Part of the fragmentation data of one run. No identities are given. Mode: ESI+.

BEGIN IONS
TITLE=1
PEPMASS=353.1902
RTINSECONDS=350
353.1937 999
151.1516 150
351.2187 111
95.0858 94
331.2998 83
195.1232 76
293.1729 66
271.1870 51
243.2116 48
336.2852 45
230.1381 44
109.0974 39
83.0096 38
85.0659 38
END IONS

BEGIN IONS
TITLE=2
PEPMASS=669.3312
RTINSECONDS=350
609.2905 999
227.1771 787
667.3287 609
549.2656 433
489.2462 400
610.2835 290
550.2759 176
429.2287 166
185.1324 145
323.2682 137
287.2033 127
607.3033 127
606.3096 118
620.4247 116
END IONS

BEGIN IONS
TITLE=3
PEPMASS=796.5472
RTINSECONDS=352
796.5479 999
454.2979 133
454.2683 102
313.2672 93
155.0123 90
385.1804 73
731.8925 63
151.1008 58
176.9925 57
537.7964 57
195.0079 55
533.2932 55
143.0035 52
437.1950 52
END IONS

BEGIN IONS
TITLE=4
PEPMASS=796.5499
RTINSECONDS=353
796.5484 999
184.0722 80
476.2738 77
793.3940 71
313.2929 68
203.1103 57
454.2939 57
311.1772 54
495.2282 52
433.2248 51
531.2202 51
615.8595 49
223.1260 46
413.3777 46
END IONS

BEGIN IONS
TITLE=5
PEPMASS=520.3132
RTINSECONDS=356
203.1792 999
184.0713 729
383.2395 488
443.2666 420
133.0988 356
147.1186 347
263.2018 311
95.0832 270
109.1050 217
520.3154 217
323.2166 209
204.1798 188
81.0716 179
518.3102 173
END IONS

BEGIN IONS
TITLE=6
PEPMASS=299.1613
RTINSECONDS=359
299.1634 999
279.2370 128
280.2394 128
282.2803 74
257.1526 67
111.1147 64
169.1594 59
79.0531 55
263.2403 55
93.0682 53
95.0856 53
107.0866 50
111.0811 50
170.9695 48
END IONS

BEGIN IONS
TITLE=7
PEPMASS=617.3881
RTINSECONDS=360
617.3845 999
540.0087 263
277.0879 184
245.9363 168
477.9857 146
331.9568 127
393.9725 125
287.9463 121
243.9386 103
455.9861 83
475.9954 80
525.3367 77
246.9246 76
269.9339 76
END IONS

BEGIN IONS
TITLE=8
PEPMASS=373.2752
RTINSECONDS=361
371.2411 999
97.0645 425
109.0636 425
185.1351 371
135.1137 293
255.2107 209
118.9328 185
209.0646 168
338.2567 168
177.1681 161
219.1714 161
359.9879 161
121.0990 155
177.1063 155
END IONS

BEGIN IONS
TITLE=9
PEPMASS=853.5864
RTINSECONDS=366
853.5836 999
385.1758 170
445.7427 115
620.4083 110
815.0061 108
178.1184 105
834.0155 103
733.3441 101
849.6229 96
611.3329 94
613.3105 94
735.3854 92
851.5248 92
851.3861 89
END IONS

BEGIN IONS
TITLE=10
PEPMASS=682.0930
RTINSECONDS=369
680.0998 999
133.0868 858
680.4374 827
89.0578 747
682.0966 728
177.1142 605
678.9391 335
199.1257 323
674.7628 301
495.2588 286
254.1441 277
539.2860 277
247.2037 264
355.2347 261
END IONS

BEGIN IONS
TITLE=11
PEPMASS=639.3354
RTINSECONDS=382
639.3390 999
636.9044 429
637.4094 410
579.3095 227
637.3579 222
89.0610 203
133.0858 139
519.2892 132
291.2312 112
177.1123 106
399.2480 101
459.2654 100
520.2980 90
628.3917 60
END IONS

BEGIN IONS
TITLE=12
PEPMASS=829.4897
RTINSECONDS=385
829.4941 999
825.5373 116
771.4844 83
291.2303 36
826.5604 32
87.0453 31
133.0875 31
825.4211 29
155.0940 25
826.4510 25
827.5272 25
355.7181 24
103.0377 23
641.4523 23
END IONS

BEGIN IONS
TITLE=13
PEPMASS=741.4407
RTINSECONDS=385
741.4390 999
738.3815 114
739.3797 112
683.4344 93
737.3701 79
739.4211 76
739.4907 64
133.0852 57
684.4399 57
678.3644 35
617.3325 35
738.5024 34
737.4752 33
655.3288 32
END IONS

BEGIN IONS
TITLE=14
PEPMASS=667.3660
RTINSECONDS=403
667.3682 999
665.3882 293
607.3460 211
427.2804 166
547.3181 101
608.3467 73
548.3206 70
664.3812 69
605.3839 62
665.4702 53
663.4645 45
664.8931 44
87.0413 42
131.0682 42
END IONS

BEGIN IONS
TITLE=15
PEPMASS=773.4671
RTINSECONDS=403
773.4655 999
569.4054 56
242.2873 41
407.1133 39
713.4493 36
117.0228 32
560.3286 31
87.0434 29
133.0876 29
221.1410 25
389.1050 25
593.3414 25
188.0594 23
249.1916 23
END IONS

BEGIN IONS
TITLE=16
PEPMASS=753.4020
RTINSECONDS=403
205.0706 999
753.4037 791
187.0589 754
367.3538 334
751.4216 319
693.3849 263
368.3602 150
633.3584 144
349.3462 135
188.0617 127
109.0272 123
694.3947 108
145.0492 97
751.4869 96
END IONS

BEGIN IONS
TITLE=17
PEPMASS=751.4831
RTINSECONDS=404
205.0704 999
187.0599 720
367.3576 333
633.3585 105
693.3759 93
368.3654 72
207.0753 65
513.3160 63
367.1230 61
127.0402 57
145.0494 56
573.3442 55
163.0566 54
749.4206 48
END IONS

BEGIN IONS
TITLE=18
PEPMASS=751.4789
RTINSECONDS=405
205.0699 999
187.0592 736
367.3563 359
693.3828 178
368.3568 156
749.4060 137
188.0647 104
206.0737 94
367.1266 87
694.3889 80
748.4484 78
145.0499 72
89.0596 68
133.0848 68
END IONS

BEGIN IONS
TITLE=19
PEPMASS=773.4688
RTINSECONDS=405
773.4700 999
407.1254 93
569.4055 74
187.0539 67
203.1336 57
771.4608 46
769.4142 40
419.2406 36
389.1135 33
570.3958 32
408.1224 30
149.0931 28
460.3168 28
131.0783 26
END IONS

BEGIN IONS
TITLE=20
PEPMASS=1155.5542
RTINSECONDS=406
1155.5581 999
1153.5588 344
1095.5414 180
1096.5696 156
1035.5037 137
1152.6282 113
1096.5234 102
1151.5748 97
1093.5328 91
976.4924 86
973.5029 81
1033.5483 76
1037.5167 68
133.0993 65
END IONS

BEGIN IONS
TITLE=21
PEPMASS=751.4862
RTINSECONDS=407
205.0709 999
187.0589 342
145.0494 280
367.3561 253
367.1230 182
349.1140 109
331.1015 98
206.0707 97
693.3866 80
188.0624 49
368.3589 47
223.0813 46
694.3909 40
368.1257 40
END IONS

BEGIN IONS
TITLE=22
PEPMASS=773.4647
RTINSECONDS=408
773.4663 999
569.4042 113
769.5230 40
203.0539 39
408.1346 30
407.1173 30
653.4286 29
145.0821 29
389.0996 27
571.4235 24
85.0267 23
117.0883 22
127.0385 20
134.0881 19
END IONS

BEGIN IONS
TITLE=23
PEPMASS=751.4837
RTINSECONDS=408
205.0704 999
145.0497 343
187.0602 265
331.1039 222
367.1205 209
367.3571 162
349.1125 116
693.3838 95
127.0392 87
206.0751 80
368.3609 73
109.0269 61
368.1229 45
513.3167 38
END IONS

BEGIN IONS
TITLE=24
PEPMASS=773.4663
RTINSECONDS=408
773.4659 999
569.4026 110
407.1160 64
205.0678 40
389.1145 31
408.1170 28
570.4070 28
127.0384 21
770.9675 20
203.0486 19
187.0575 18
145.0461 16
157.1205 16
395.2279 16
END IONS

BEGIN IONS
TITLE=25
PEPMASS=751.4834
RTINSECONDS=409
205.0698 999
145.0503 315
187.0599 298
367.1200 226
367.3559 188
349.1118 184
331.1002 164
206.0768 118
127.0371 116
749.4084 74
693.4018 70
332.1060 58
133.0878 55
85.0282 55
END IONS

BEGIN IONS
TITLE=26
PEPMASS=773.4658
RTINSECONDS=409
773.4657 999
569.4029 62
407.1178 44
570.4092 36
771.4786 29
206.0765 29
187.0610 28
144.0782 27
367.3571 22
758.4641 21
87.0454 20
205.0637 20
389.0992 18
408.1231 17
END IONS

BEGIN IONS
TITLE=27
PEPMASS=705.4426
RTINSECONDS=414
705.4473 999
702.4623 209
702.5380 201
647.4290 160
344.2706 143
703.4658 141
177.1117 111
145.0992 98
242.2816 92
149.1336 86
703.3975 86
632.4409 84
648.4456 82
257.2316 80
END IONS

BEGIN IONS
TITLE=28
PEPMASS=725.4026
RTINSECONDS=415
255.2335 999
723.4000 918
284.2455 908
722.9715 666
665.3483 615
161.1358 595
722.4874 575
723.4697 515
239.1511 464
603.3633 464
666.3610 464
278.0310 454
489.2701 414
618.1192 404
END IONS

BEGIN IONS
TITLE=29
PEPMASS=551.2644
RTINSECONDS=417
551.2649 999
255.2329 446
463.2138 233
421.2060 166
509.2496 147
436.2192 110
523.2709 105
435.2220 90
493.2859 76
478.2390 71
235.2166 69
142.9375 68
409.2366 68
491.3579 64
END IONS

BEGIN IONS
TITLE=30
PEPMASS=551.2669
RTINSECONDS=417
551.2643 999
255.2314 274
435.2156 101
142.9421 100
451.2429 95
256.2358 84
509.2511 84
523.2703 73
421.1989 67
537.4089 55
450.2424 49
408.2313 45
493.3089 45
508.2489 43
END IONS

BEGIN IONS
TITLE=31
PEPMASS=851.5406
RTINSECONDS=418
851.5323 999
805.5406 427
791.4246 411
491.3076 379
849.5018 375
792.4134 330
611.3619 302
848.5063 294
89.0599 266
552.3408 250
848.5849 250
612.3563 242
671.3674 234
692.3865 222
END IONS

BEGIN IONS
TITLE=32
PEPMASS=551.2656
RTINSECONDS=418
551.2651 999
255.2310 222
537.3898 64
435.2197 50
523.2661 47
421.2061 45
509.2505 39
81.0299 38
436.2252 37
451.2469 36
463.2252 36
510.2695 36
131.0700 35
355.2511 33
END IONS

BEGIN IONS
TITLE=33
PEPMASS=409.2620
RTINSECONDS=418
349.2396 999
407.2756 765
107.0866 584
207.2161 584
350.2373 584
347.2553 571
191.0497 441
109.1071 428
247.1269 428
112.1218 415
187.1459 415
81.0717 389
121.0633 389
95.0869 350
END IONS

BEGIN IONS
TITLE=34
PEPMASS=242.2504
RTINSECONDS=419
242.2466 999
85.1000 448
142.1623 91
END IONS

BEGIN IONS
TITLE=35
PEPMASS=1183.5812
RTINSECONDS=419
1183.5894 999
1181.6035 432
1123.5720 177
1063.5396 108
1065.5461 75
1180.6060 75
1004.5459 72
1064.5597 68
1179.6084 68
823.4624 62
689.3411 57
185.1359 56
803.3270 55
1124.5681 55
END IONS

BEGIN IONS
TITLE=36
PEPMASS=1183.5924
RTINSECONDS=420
1183.5865 999
1181.6031 371
1123.5543 116
1063.5378 95
1003.5167 84
1179.5897 81
1121.6105 77
702.4440 67
1124.5605 62
1061.5635 61
1004.5457 59
399.2447 58
1006.5373 57
1121.5757 57
END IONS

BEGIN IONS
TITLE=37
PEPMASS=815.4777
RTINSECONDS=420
815.4807 999
811.4351 353
812.4420 143
517.3480 90
171.1179 73
184.0726 73
571.3677 73
149.1353 69
121.0985 67
813.4857 64
247.0806 63
813.4025 61
631.3835 60
242.2967 59
END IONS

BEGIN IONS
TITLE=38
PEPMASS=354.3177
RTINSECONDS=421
331.3044 999
332.3026 205
93.0383 137
276.0509 115
329.2935 111
91.0382 102
165.1267 102
222.1186 102
251.8748 102
313.2743 94
226.0245 77
314.2919 77
336.3271 77
100.0661 73
END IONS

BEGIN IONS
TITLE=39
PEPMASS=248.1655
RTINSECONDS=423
124.0866 999
125.0901 146
124.0658 125
165.1193 88
148.0852 78
137.0611 65
107.0802 63
164.9318 60
219.1373 48
END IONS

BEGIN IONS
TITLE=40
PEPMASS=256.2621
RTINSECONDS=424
256.2653 999
82.8764 80
77.0047 77
133.0841 75
159.1159 70
86.8635 62
201.0794 47
213.2343 47
END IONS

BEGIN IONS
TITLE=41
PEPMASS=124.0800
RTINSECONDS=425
124.0867 999
124.0407 199
123.0888 69
123.0530 51
END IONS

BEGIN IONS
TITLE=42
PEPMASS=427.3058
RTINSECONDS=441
427.2996 999
166.0885 736
120.0787 433
425.3366 323
123.0822 127
199.1363 113
407.3354 110
161.0950 107
321.1873 107
165.1249 103
174.0866 103
391.2094 103
412.1736 103
125.1361 93
END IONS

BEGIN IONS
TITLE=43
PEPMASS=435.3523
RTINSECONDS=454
98.9838 999
377.2550 163
165.9672 90
433.2999 79
127.1080 68
121.0617 64
235.2461 64
413.0686 64
295.2632 59
207.0472 57
119.0857 53
375.2845 53
395.1081 53
229.0060 48
END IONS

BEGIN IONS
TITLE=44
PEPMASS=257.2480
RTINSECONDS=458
257.2450 999
103.0737 176
83.0862 126
197.1496 117
159.0542 102
177.1179 102
233.2122 102
117.0931 96
151.1466 96
188.1668 96
101.0606 83
85.0998 77
93.0714 77
139.1026 77
END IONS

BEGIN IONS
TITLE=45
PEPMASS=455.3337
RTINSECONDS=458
455.3316 999
155.0086 96
283.2241 62
232.0796 60
84.0832 56
98.9831 56
337.2496 56
168.0540 54
453.3228 51
221.1394 47
103.0765 45
452.5194 45
165.1645 44
227.1110 42
END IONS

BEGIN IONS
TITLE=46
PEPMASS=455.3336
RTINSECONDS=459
455.3328 999
98.9845 134
452.3647 101
155.0112 75
198.9372 66
139.1469 62
453.3535 55
186.0894 53
151.1121 42
189.1581 40
193.1180 40
451.3096 40
453.5109 35
END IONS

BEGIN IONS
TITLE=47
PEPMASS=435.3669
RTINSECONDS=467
98.9831 999
179.0014 161
267.1665 115
433.0003 96
85.1023 77
435.3626 72
229.9892 62
409.2880 62
267.1365 58
378.1844 53
328.1228 50
399.3208 50
433.2533 48
237.1829 46
END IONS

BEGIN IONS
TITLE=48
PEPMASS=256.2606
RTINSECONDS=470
256.2631 999
103.0784 67
98.1118 65
169.9234 60
83.0858 58
195.1079 36
125.1582 29
END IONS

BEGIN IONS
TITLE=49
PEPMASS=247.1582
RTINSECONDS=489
124.0884 999
247.1617 182
165.1105 143
98.9816 67
148.0819 56
206.1396 56
END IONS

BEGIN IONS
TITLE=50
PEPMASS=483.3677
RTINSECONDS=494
483.3608 999
481.5500 185
259.1128 103
402.7775 95
407.3437 90
448.3365 79
165.0900 76
429.2861 76
312.2966 71
439.2457 71
480.5450 71
85.1022 69
361.3085 66
168.0972 63
END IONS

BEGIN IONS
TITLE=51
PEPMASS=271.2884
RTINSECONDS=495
258.9774 999
84.0796 937
97.1006 937
213.0198 937
98.0956 874
93.0720 625
269.2445 562
END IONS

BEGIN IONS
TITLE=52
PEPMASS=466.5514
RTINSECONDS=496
464.2808 999
98.9891 699
407.2539 639
447.3721 619
85.0987 599
318.1500 599
95.0863 579
349.1765 579
395.2827 579
123.1188 559
344.1424 539
448.4090 519
418.4036 500
219.1664 459
END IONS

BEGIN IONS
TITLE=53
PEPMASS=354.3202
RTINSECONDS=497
331.3022 999
313.2900 162
332.3062 162
77.0067 127
223.1924 101
149.1002 82
103.0588 78
312.3225 74
115.0575 66
75.0252 64
264.2721 62
80.9504 60
101.0427 55
352.3589 55
END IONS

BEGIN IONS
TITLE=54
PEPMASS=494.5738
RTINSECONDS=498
494.5671 999
98.9840 202
435.3652 95
492.5549 71
96.0869 56
479.4104 56
283.1749 55
79.0483 52
492.4260 52
183.1445 47
459.3831 47
113.1353 44
492.1549 44
434.9551 42
END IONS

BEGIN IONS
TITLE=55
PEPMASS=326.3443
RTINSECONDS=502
326.3426 999
187.1118 163
243.8901 144
309.3279 111
186.2268 98
123.0781 78
117.0886 75
253.2461 72
242.2412 59
324.3007 55
END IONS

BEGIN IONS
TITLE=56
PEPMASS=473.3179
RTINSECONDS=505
361.1927 999
473.3231 895
305.1311 658
249.0672 511
417.2591 420
362.1904 176
306.1339 166
471.3304 143
418.2563 134
363.1941 104
147.1190 90
98.9827 72
250.0727 56
211.0802 42
END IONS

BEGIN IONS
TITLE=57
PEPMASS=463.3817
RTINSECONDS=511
463.3794 999
445.3651 329
408.2266 282
205.1951 276
418.3698 276
175.1490 241
139.0713 229
299.8724 229
95.0866 217
223.0629 217
133.0832 206
314.1264 206
340.2677 206
338.2631 200
END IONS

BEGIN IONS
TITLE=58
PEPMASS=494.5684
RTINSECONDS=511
494.5685 999
267.1689 106
492.5583 80
98.9833 71
305.2789 69
99.1208 65
180.1838 65
153.1615 53
85.1006 50
209.1993 50
268.1729 50
93.0527 48
118.9988 48
155.0075 44
END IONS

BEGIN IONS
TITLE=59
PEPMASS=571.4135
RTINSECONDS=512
173.1527 999
115.1124 919
81.0309 878
117.0922 847
214.1534 612
231.1961 563
185.1362 439
175.1336 436
291.2253 353
557.4641 280
186.1416 235
568.5664 235
243.1743 204
429.2831 204
END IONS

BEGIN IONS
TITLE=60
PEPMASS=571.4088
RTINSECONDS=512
173.1533 999
115.1122 499
214.1563 454
185.1333 380
81.0302 258
243.1750 234
231.1962 195
569.4167 150
174.1584 149
117.0908 146
289.2418 127
233.1731 108
568.5634 103
571.4079 101
END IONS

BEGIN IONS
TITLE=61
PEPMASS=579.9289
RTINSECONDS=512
579.9253 999
559.4758 883
214.1562 852
560.4789 705
173.1558 565
115.1117 496
243.1726 496
137.0947 488
99.0406 480
141.0917 480
272.7008 426
541.4583 418
189.1615 403
97.1001 364
END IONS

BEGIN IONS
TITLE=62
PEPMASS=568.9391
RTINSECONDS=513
115.1110 999
173.1536 840
81.0301 690
214.1527 673
175.1323 204
231.1929 199
117.0920 190
101.0956 179
282.2811 170
185.1395 165
233.1794 162
99.0833 159
86.0615 148
369.2597 145
END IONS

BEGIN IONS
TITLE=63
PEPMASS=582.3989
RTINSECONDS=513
582.4039 999
115.1105 153
580.4351 144
579.9236 141
173.1532 103
117.0909 101
301.2151 75
353.2503 70
561.4807 69
214.1578 63
272.1995 60
340.2680 54
579.3868 54
244.8386 52
END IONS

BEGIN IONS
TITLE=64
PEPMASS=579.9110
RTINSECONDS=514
559.4700 999
117.0901 687
560.4679 590
173.1579 568
577.4941 539
87.0427 465
368.2698 301
142.0289 284
115.1104 278
147.1154 272
391.3528 255
149.1355 238
571.9249 238
243.1774 233
END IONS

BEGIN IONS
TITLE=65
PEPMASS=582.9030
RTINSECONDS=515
582.9071 999
115.1119 226
579.9250 211
301.2210 176
580.9306 159
173.1550 157
243.1731 155
272.1969 144
99.0801 134
561.4760 100
525.4561 96
579.5241 80
536.3407 78
317.9482 77
END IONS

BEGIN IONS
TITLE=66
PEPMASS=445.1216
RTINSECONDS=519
443.3305 999
429.0886 519
295.1928 419
425.3135 350
95.0863 320
254.2124 320
324.9862 320
147.0638 300
341.0108 300
371.2587 300
224.9769 280
417.3011 270
99.0803 260
176.1113 260
END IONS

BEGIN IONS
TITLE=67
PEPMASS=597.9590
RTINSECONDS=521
173.1535 999
115.1112 477
81.0311 378
185.1341 356
214.1530 356
117.0924 307
101.0945 272
231.1951 250
87.0441 213
233.1749 205
594.6166 185
595.4131 183
310.3125 163
463.3555 139
END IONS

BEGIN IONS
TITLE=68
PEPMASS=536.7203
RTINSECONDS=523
282.2794 999
233.1719 493
299.3085 386
175.1326 356
244.1624 210
176.1303 186
291.2110 173
275.1905 163
283.2829 156
87.0450 143
195.8023 143
171.1200 140
118.0930 130
149.0466 123
END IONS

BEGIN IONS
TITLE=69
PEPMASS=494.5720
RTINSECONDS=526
494.5685 999
98.9838 241
435.3574 51
356.3406 37
381.1898 37
93.0682 36
437.3596 32
343.0077 31
151.0998 30
165.1096 29
284.9520 29
155.0062 28
242.2829 27
117.0682 26
END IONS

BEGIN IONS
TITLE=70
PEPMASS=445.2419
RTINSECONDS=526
445.2414 999
443.2964 334
443.3379 272
225.0403 210
429.0880 133
246.1943 124
164.9118 103
197.1125 98
132.0994 95
401.2382 92
107.9679 86
270.0209 86
399.2365 86
283.0227 83
END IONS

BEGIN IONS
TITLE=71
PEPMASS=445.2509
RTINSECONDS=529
443.3336 999
443.2997 352
78.0968 280
117.0955 264
229.1282 240
213.1686 224
198.1361 200
225.0432 184
288.2026 176
359.0416 160
399.2351 152
148.1228 144
429.3583 136
341.1953 128
END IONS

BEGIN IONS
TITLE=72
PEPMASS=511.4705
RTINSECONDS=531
508.5457 999
509.5522 390
284.2950 169
98.9830 88
95.0867 69
465.3784 69
509.3885 65
107.0878 59
262.8281 59
299.2453 59
89.0604 57
217.1907 57
282.2804 57
274.2652 55
END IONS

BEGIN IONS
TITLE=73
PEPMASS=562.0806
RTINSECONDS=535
310.3106 999
282.2781 744
117.0900 637
560.3863 559
559.4703 544
559.3803 435
515.3132 298
560.4825 200
124.0883 191
121.1020 180
175.1334 174
215.1467 165
273.1903 154
380.2440 154
END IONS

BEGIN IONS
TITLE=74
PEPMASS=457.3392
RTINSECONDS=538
457.3415 999
270.3281 109
229.0626 88
137.0574 77
159.1021 77
454.4226 77
184.1316 70
289.1591 70
155.0065 63
454.3350 58
175.1369 53
283.2738 49
415.2215 49
455.3087 49
END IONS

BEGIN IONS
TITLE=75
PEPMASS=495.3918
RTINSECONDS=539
98.9836 999
435.3593 405
267.1729 374
87.0452 242
261.1745 194
493.5445 194
457.3277 172
435.3252 154
375.2458 141
155.0078 136
121.0140 128
493.7808 123
458.3543 119
457.3975 114
END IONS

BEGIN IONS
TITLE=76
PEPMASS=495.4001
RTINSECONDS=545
98.9850 999
435.3616 226
267.1715 150
493.2395 63
492.5518 57
493.5513 54
98.8620 50
284.8317 49
457.3315 47
268.1742 46
168.0809 42
454.3304 42
82.0734 39
145.0907 36
END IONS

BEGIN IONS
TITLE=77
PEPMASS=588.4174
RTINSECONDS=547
117.0894 999
175.1328 442
310.3076 347
475.1962 340
287.1973 326
313.2046 326
157.1202 279
325.2152 272
585.9247 265
247.8294 238
586.5529 238
154.1249 231
191.0828 224
586.4565 224
END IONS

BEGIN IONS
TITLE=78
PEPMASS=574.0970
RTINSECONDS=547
117.0910 999
233.1760 547
175.1321 534
186.1253 506
215.1476 502
291.2163 234
81.0314 212
302.2016 209
571.4932 209
445.2761 190
108.0863 187
429.2752 136
371.2349 133
389.2496 133
END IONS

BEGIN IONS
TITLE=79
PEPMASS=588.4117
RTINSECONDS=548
117.0914 999
586.4064 847
175.1274 708
243.9417 583
215.1460 541
247.8285 513
291.2137 513
290.7017 500
585.4822 500
187.1188 486
334.9302 486
189.1267 458
311.3033 458
475.2519 458
END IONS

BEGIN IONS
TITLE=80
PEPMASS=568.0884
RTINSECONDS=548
282.2797 999
565.5668 811
310.3103 756
566.5695 393
311.3152 206
327.3354 201
283.2824 184
281.2947 180
309.3274 152
299.3072 128
117.0918 76
328.3385 38
312.3209 32
300.3074 30
END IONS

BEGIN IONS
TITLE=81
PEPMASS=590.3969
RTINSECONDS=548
587.5505 999
588.5469 484
117.0887 135
175.1310 107
286.8600 77
186.1286 71
81.0308 67
587.4310 66
103.0767 63
310.3042 58
311.3181 58
552.9985 58
244.1605 54
547.2336 52
END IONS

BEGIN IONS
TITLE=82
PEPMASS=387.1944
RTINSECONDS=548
385.2534 999
89.0575 336
283.1853 336
109.0981 242
80.9482 231
126.9738 210
341.1948 189
385.2182 189
225.0348 179
339.3490 179
168.8952 168
END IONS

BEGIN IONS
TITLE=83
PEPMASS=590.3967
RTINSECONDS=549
587.5486 999
590.4031 583
588.5500 246
310.3107 166
233.1735 84
117.0909 82
81.0301 68
247.8609 62
321.0139 58
311.3087 56
341.2180 56
273.1942 52
339.3607 49
588.0012 45
END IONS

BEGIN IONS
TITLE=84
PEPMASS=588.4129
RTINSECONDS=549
117.0941 999
244.1636 509
233.1750 406
475.1798 327
273.1662 291
268.1782 279
291.2203 266
483.3397 242
81.0292 236
210.1181 236
483.3933 230
156.0801 218
175.1349 212
270.3142 212
END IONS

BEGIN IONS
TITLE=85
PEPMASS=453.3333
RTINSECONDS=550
453.3319 999
187.0368 429
98.9849 377
451.0346 115
267.1743 98
134.0885 93
272.1935 91
188.0414 76
395.1775 71
168.1444 66
284.8097 66
436.4586 66
351.3383 64
388.2505 64
END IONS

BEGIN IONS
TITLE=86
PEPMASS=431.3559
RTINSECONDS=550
98.9839 999
429.3779 358
429.2883 299
165.0909 205
167.0667 114
217.1213 112
429.4204 96
189.1339 90
305.2241 85
80.9741 83
163.1102 77
177.0856 77
151.0791 75
119.0888 71
END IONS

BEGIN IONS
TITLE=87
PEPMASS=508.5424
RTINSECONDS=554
508.5481 999
283.1754 73
133.0874 66
177.1100 63
283.2656 58
465.3742 49
273.1907 48
444.2449 42
195.1419 41
80.9476 39
123.1118 37
481.0009 37
504.5889 37
75.0937 36
END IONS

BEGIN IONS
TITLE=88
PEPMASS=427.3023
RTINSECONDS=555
427.3004 999
90.0622 159
165.0878 143
235.1421 124
424.4927 86
425.2937 86
161.0628 84
373.3107 66
192.0799 60
175.1165 59
241.1508 59
199.1497 55
179.0689 51
380.3161 51
END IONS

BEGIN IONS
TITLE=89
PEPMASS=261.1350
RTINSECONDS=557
161.0815 999
186.0700 999
END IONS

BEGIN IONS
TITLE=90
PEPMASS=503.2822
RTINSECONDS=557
503.2813 999
501.3365 144
501.3843 88
431.3974 85
253.1756 83
334.1177 77
379.2086 70
235.1050 61
241.2275 59
457.2758 56
399.2404 54
500.7711 54
82.9410 52
357.2480 52
END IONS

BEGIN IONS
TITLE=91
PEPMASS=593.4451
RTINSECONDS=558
117.0902 999
175.1292 371
186.1211 368
310.3058 353
233.1776 315
244.1669 234
146.1129 231
81.0315 228
159.1375 222
590.0571 209
273.1851 203
176.1346 197
591.3918 181
590.3741 178
END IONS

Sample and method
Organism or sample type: Homo sapiens
MS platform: maXis impact HD
Study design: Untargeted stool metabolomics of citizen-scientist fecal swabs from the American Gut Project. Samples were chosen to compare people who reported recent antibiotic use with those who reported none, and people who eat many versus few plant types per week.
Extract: 90% ethanol-water
Material: stool (fecal swab)
Method: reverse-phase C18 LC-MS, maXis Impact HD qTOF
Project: American Gut Phase 1 - Metabolomics
Tags: human, stool, fecal, metabolome
MassIVE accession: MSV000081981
